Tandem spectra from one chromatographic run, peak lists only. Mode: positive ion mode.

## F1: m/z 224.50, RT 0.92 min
top at m/z 205.160.
high at m/z 111.117	149.024	219.178	220.185.
mid at m/z 57.070	69.070	77.039	93.070	117.072	119.088	129.070	129.129	133.104	135.117	141.001	145.101	147.119	149.132	153.129	158.029	159.067	161.098	165.056	171.116	177.060	177.130	205.112	206.164	207.034	207.175	211.072	214.091	214.153	217.112	217.166.

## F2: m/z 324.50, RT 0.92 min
top at m/z 197.928.
high at m/z 112.896	251.042	253.217	313.265	317.107.
mid at m/z 57.070	98.986	113.061	114.892	124.973	135.063	149.024	151.035	152.061	153.018	155.078	161.103	186.826	187.139	199.165	212.845	215.035	227.116	228.106	260.079	267.067	274.086	281.243	283.051	285.110	287.221	289.223	319.112	319.246	321.898.

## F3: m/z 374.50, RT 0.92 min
top at m/z 266.999	355.069	371.101.
high at m/z 149.023	356.072	357.068.
mid at m/z 73.046	199.924	250.969	265.023	268.000	268.996	269.995	281.053	285.012	355.186	358.069	372.104.
low at m/z 74.045	112.896	124.981	129.055	133.011	147.066	153.013	225.054	251.972	259.188	279.154	282.052	286.014	339.033	341.100	353.934	354.301	359.071.

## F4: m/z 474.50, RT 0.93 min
top at m/z 341.018	445.121.
high at m/z 207.033	429.087	446.125	447.118.
mid at m/z 73.047	112.897	114.894	147.066	149.047	221.084	222.079	223.072	281.053	283.050	295.107	296.109	324.992	326.978	342.018	343.016	369.125	370.129	371.127	430.091	431.096	432.096	443.143	443.740	448.120	449.118	459.181	462.146	463.158	464.318.

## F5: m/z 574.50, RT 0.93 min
top at m/z 112.893	336.695.
high at m/z 114.892	221.087	223.081	260.755	262.755	295.099	332.755	338.689	340.673	355.060	357.060	370.085	545.316	551.451	551.507	558.494	570.473.
mid at m/z 148.066	193.202	212.841	222.087	286.774	296.099	314.272	336.671	356.076	494.597	505.349	537.466	552.257	552.493	553.522	563.062	566.559.

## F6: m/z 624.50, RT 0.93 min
top at m/z 610.184	611.185.
high at m/z 355.069	612.183	613.187.
mid at m/z 112.893	221.086	356.074	357.066	600.485	614.181.
low at m/z 114.892	147.060	222.090	223.078	264.762	267.001	281.047	282.051	313.289	318.721	334.693	336.687	358.069	372.117	470.574	577.125	577.518	579.528	580.098	594.188	595.131	605.430	605.532	608.566	619.602.

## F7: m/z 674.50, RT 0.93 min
top at m/z 112.895	341.018	355.062	429.092	430.093	637.524	656.614.
high at m/z 221.086	295.107	342.028	431.096	618.425	643.690	653.595	658.558.
mid at m/z 114.893	147.068	190.806	212.851	260.766	262.769	270.790	281.050	326.822	334.696	336.700	338.678	340.712	343.015	357.074	415.036	445.112	464.653	467.372	486.546	617.530.

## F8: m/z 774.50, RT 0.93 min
top at m/z 758.233	759.237	760.238.
high at m/z 112.897	114.893	281.050	484.560	538.485	560.485	562.506	761.219	762.222	767.635	768.323.
mid at m/z 260.761	295.106	336.688	376.658	429.102	431.087	486.558	488.566	493.392	495.439	523.484	537.463	542.514	577.528	579.507	609.516	632.631	636.422	690.376	706.351	708.347	732.568.

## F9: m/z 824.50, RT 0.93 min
top at m/z 523.459	533.453	549.491	552.521	618.422	638.509.
high at m/z 112.894	114.890	281.042	334.687	355.075	429.082	467.375	484.554	507.408	522.479	551.492	552.480	563.484	573.627	577.496	626.630	672.380	682.510	822.794.
mid at m/z 186.836	221.084	357.068	520.531	601.707	817.670.

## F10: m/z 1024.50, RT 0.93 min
top at m/z 112.897	636.448	1012.088	1014.099	1021.154.
high at m/z 114.895	260.763	488.548	564.494	706.366	708.358	710.339	824.338	976.128	1002.143	1008.088.
mid at m/z 338.694	708.324	710.378	712.325	734.346	784.275	786.305	808.272	856.218	858.199	858.249	903.189	966.120	970.132	1008.647	1012.127.
low at m/z 116.891.

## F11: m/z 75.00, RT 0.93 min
top at m/z 59.049.
high at m/z 69.043.
mid at m/z 53.001	53.037	55.054	60.048	61.030	65.038	67.052.
low at m/z 50.013	51.024	56.050	57.030	57.071	58.071	60.079	70.052	70.061	72.047	72.081	73.068.

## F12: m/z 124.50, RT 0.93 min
top at m/z 58.065	59.049	118.085.
high at m/z 55.055	65.039	73.064	77.039	79.055	91.055	121.027.
mid at m/z 51.023	57.033	57.073	59.073	61.029	67.054	69.070	70.065	72.081	72.937	81.069	83.047	93.035	93.062	95.085	103.049	107.081	108.080	109.010	109.066	111.082	114.090	115.053	118.060	120.089	122.095.

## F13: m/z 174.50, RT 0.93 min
top at m/z 149.025.
high at m/z 69.070	79.054	81.069	84.960	91.053	93.068	107.087	115.053	125.986	141.961	153.127	156.091	159.080	163.041.
mid at m/z 55.054	65.038	67.054	73.065	77.038	89.064	95.086	97.969	105.069	109.103	111.083	120.079	123.119	133.028	135.045	135.115	142.069	150.027	156.040	163.121	170.097.

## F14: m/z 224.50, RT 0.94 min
top at m/z 205.160.
high at m/z 149.023	219.176	220.185.
mid at m/z 57.070	69.070	77.039	79.055	91.054	93.071	111.116	119.047	119.086	121.029	121.064	129.069	133.101	141.004	145.102	147.122	149.131	158.028	159.066	161.092	165.056	173.090	177.056	177.129	206.161	207.030	207.169	209.149	217.114	217.195	221.179	222.113.

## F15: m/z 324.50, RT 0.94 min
top at m/z 112.893	197.926.
high at m/z 98.982	111.116	114.892	153.017	199.163	212.847	279.085	281.045	289.263	299.151	309.195	313.269	317.123	319.289	321.220.
mid at m/z 83.090	95.083	107.066	112.120	113.107	116.887	129.059	133.096	149.020	174.991	271.256	281.255	284.296	287.192	289.226	293.222	293.862	295.215	321.906.

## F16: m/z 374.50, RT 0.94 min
top at m/z 266.999	355.070.
high at m/z 73.045	356.066	357.067	371.099	372.098.
mid at m/z 149.021	199.923	250.972	265.023	267.999	268.992	281.050	282.050	358.067.
low at m/z 112.897	129.056	147.065	150.033	167.036	207.029	212.843	245.152	269.990	283.039	285.012	331.192	349.931	351.926	353.251	354.370	359.065	369.148	369.278	369.336.

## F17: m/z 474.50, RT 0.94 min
top at m/z 341.016.
high at m/z 147.065	207.032	221.085	342.015	343.014	429.084	445.116.
mid at m/z 73.047	112.899	114.892	149.045	208.034	209.029	222.081	223.065	262.756	281.047	282.047	283.042	295.107	324.994	326.982	344.012	355.062	359.039	369.122	370.121	371.116	430.091	431.092	433.076	446.124	447.120	459.178	462.146.

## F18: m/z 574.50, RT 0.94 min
top at m/z 112.897	551.503.
high at m/z 222.095	313.278	318.734	334.693	336.694	338.700	340.689	346.720	356.068	372.112	382.715	409.351	486.546	535.549	551.212	552.214	552.522	557.090	563.602	565.494	566.483.
mid at m/z 114.894	188.828	221.092	262.754	264.762	282.049	295.106	551.245	555.537	557.460	557.610	558.073	558.457.

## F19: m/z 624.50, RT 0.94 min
top at m/z 355.070	610.181.
high at m/z 611.177	612.177.
mid at m/z 112.894	147.067	221.083	260.763	262.761	266.998	281.053	283.055	336.688	338.688	341.265	356.066	357.065	371.113	605.560	609.508	613.169	614.199.
low at m/z 114.892	223.087	264.750	342.670	523.490	577.503	580.506	601.517	603.500	607.586	608.492	615.171	618.475	622.576.

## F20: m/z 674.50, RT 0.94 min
top at m/z 429.091	668.475.
high at m/z 112.897	114.896	260.757	341.018	343.019	355.076	395.307.
mid at m/z 186.830	207.034	221.083	222.083	262.757	264.861	334.699	336.694	342.020	356.075	374.654	383.316	396.670	409.320	430.090	431.097	508.567	620.489	624.523	642.473	652.650	653.491	657.587	661.708	662.413	662.631	670.583.

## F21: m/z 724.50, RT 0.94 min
top at m/z 562.494.
high at m/z 112.893	114.893	262.760	482.573	486.557	522.511	558.483	564.558	698.392	712.329	719.395	719.516.
mid at m/z 260.754	270.775	334.684	336.692	338.686	340.680	372.660	411.683	448.746	453.388	484.548	494.594	496.593	523.412	560.461	566.472	656.422	688.437	707.126	708.330	710.359	716.598	722.618.

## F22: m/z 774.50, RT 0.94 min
top at m/z 429.095	758.215	759.212	760.224	761.223.
high at m/z 112.892	281.050	355.062	566.502	710.318	758.529.
mid at m/z 221.082	244.785	262.757	283.052	336.692	338.689	342.694	356.071	453.362	464.562	484.561	503.105	552.483	559.596	616.439	634.419	638.416	708.347	751.707	752.323	755.588	762.206	763.504	766.628	766.688.

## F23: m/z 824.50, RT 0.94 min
top at m/z 560.508	804.657	808.814.
high at m/z 112.893	114.891	266.751	355.079	357.071	429.085	551.494	574.469	578.508	578.570	618.422	620.453	688.411	754.366	813.633.
mid at m/z 221.088	262.762	281.054	338.682	356.068	470.571	484.548	548.556	552.496	577.506	636.411.

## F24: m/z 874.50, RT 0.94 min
top at m/z 850.790	860.224.
high at m/z 549.466	579.530	851.775	852.829	864.758	866.805.
mid at m/z 112.896	114.897	336.671	551.507	552.509	577.518	578.524	601.510	603.545	632.418	636.420	643.543	646.470	747.520	760.503	833.417	835.894	843.276	851.819	852.763	854.257	855.826	866.235	866.310	867.298	870.680	871.289	872.698.

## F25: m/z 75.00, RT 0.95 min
top at m/z 59.047.
high at m/z 53.001	69.043.
mid at m/z 55.052	61.028	65.036.
low at m/z 50.013	51.022	53.036	54.005	54.044	57.035	58.038	60.050	60.983	66.039	67.988	72.079.

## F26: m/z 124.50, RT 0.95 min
top at m/z 118.087.
high at m/z 58.066	59.050	91.055.
mid at m/z 51.022	53.038	55.055	57.071	59.072	61.029	65.039	67.054	69.072	70.065	72.084	73.066	77.040	79.054	81.070	84.049	84.962	92.056	93.072	94.040	95.088	105.069	107.055	108.083	109.014	109.062	111.081	114.092	115.057	121.028.
low at m/z 57.034	119.087.

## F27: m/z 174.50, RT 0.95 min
top at m/z 149.024.
high at m/z 97.969	141.071	163.038.
mid at m/z 55.055	69.070	81.070	84.961	91.054	93.066	95.087	105.035	105.069	107.088	117.070	119.087	120.087	121.030	123.080	127.031	128.063	130.072	132.086	135.044	135.111	139.111	143.083	153.079	153.134	155.110	157.072	158.095	161.095	168.136	170.101	171.151.

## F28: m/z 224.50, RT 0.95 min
top at m/z 149.023	205.158.
high at m/z 69.068	77.039	91.054	93.069	119.086	129.069	165.061	219.177	220.179.
mid at m/z 55.054	57.070	67.055	79.054	81.069	95.084	105.071	111.118	121.030	121.065	128.062	130.075	131.086	133.101	135.118	141.001	145.098	158.028	159.069	173.090	177.058	177.126	191.001	206.162	207.035.

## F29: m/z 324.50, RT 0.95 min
top at m/z 112.896	197.926.
high at m/z 98.982	114.891	124.984	153.073	161.095	174.993	175.137	199.173	207.031	212.857	233.042	262.744	267.199	275.178	281.062	303.254	311.250	317.110.
mid at m/z 69.067	95.084	111.113	135.123	149.024	152.066	173.146	185.124	201.075	209.095	223.056	251.040	283.224	287.207	320.291	321.901.

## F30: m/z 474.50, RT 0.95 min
top at m/z 341.015	429.084	445.117.
high at m/z 147.064	221.082	342.017	343.017	430.087	446.118	447.119.
mid at m/z 73.045	112.893	149.046	207.031	208.030	222.082	223.071	225.054	262.752	281.051	295.100	296.108	297.095	324.987	339.942	344.018	359.024	369.121	370.131	431.084	432.085	433.088	448.117	455.418	462.151	463.143.

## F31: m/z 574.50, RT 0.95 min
top at m/z 221.086	260.765.
high at m/z 112.895	114.892	262.760	291.247	296.103	336.693	338.672	370.120	371.110	560.441	566.556.
mid at m/z 123.121	147.069	212.839	222.085	224.065	281.044	282.286	286.119	314.279	355.071	360.726	369.129	372.670	373.096	453.383	550.490	551.507	554.423.
low at m/z 85.097.

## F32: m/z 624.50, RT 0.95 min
top at m/z 355.069	610.184	611.187.
high at m/z 356.075	357.069	612.181	613.188.
mid at m/z 112.897	221.084	222.077	223.083	262.756	266.999	281.054	297.103	334.687	336.693	338.689	358.074	369.124	371.109	400.986	415.033	489.059	577.129	614.185.
low at m/z 114.893	147.067	260.754	268.986	341.308	359.062	416.037	558.489	577.515	617.155.

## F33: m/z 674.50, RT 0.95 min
top at m/z 341.015.
high at m/z 334.686	355.066	429.082	430.076.
mid at m/z 112.896	114.888	207.031	212.839	221.085	260.760	262.755	266.995	281.049	282.051	283.044	313.266	316.780	318.716	320.709	336.684	337.729	338.682	342.018	343.006	344.005	356.068	357.071	431.096	472.571	474.996	488.557	524.510	546.517	652.470	660.415.

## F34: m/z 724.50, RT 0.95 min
top at m/z 708.358.
high at m/z 260.768	262.761	336.692	338.687	632.449.
mid at m/z 112.894	114.891	380.767	395.282	437.379	439.381	463.391	466.564	467.375	486.560	510.546	542.512	579.517	664.490	701.658	720.407.
low at m/z 203.145.

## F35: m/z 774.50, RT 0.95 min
top at m/z 758.241	759.221	760.235	761.211	772.294.
high at m/z 112.893	114.896	431.103	468.570	758.194	762.210.
mid at m/z 262.762	281.050	334.692	338.689	341.017	421.776	429.099	453.350	464.549	467.382	480.670	503.102	505.099	560.481	568.551	579.513	618.426	634.440	761.606	763.226	764.627	766.579	767.643	769.679	770.635.

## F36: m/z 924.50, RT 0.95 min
top at m/z 908.242	922.020.
high at m/z 336.684	604.527	658.522	692.389	714.351	906.261.
mid at m/z 112.895	281.058	484.548	486.554	596.450	638.420	708.381	710.362	776.385	786.262	837.275	848.431	882.249	907.273.
low at m/z 114.893.

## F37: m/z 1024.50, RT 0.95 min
top at m/z 1008.083.
high at m/z 112.893	484.545	708.365	710.355	842.272	854.208	932.158	975.290	980.223	982.138	1002.131	1006.068	1010.083	1012.089	1020.144.
mid at m/z 114.888	336.689	706.339	806.270	808.312	848.279	896.319	942.264	974.188	988.162	1012.032.
low at m/z 116.885.

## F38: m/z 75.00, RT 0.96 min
top at m/z 59.050.
high at m/z 69.045.
mid at m/z 51.024	53.001	53.037	55.054	56.051	60.051	61.028	65.039.
low at m/z 52.027	54.042	57.036	58.068	60.081	60.988	62.035	63.027	66.043	70.066	71.952	72.042	73.065.

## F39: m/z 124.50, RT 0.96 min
top at m/z 58.066	118.088.
high at m/z 59.049	65.039	73.066	121.028.
mid at m/z 55.055	57.070	59.073	61.030	67.057	68.055	69.070	72.081	77.039	78.040	79.055	81.069	91.056	93.061	107.087	108.081	109.011	109.066	109.098	114.093	119.087	121.064	122.033.
low at m/z 51.024	53.038	61.066	66.045	71.048	105.072	108.047.

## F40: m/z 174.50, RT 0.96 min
top at m/z 149.025.
high at m/z 55.055	56.943	65.039	67.054	69.070	77.038	79.055	81.071	84.958	91.055	93.067	105.071	107.086	115.052	119.084	128.064	129.069	142.076	143.081	153.065	155.099	163.037	167.098.
mid at m/z 73.066	103.052	118.067	121.030	121.102	125.983	133.101	135.043	141.961	146.075	157.090	165.074.

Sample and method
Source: Homo sapiens
Instrument: TripleTOF 5600+
Method: SWATH positive mode
Clinical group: NASH with hepatocellular carcinoma
Material: serum
Dataset: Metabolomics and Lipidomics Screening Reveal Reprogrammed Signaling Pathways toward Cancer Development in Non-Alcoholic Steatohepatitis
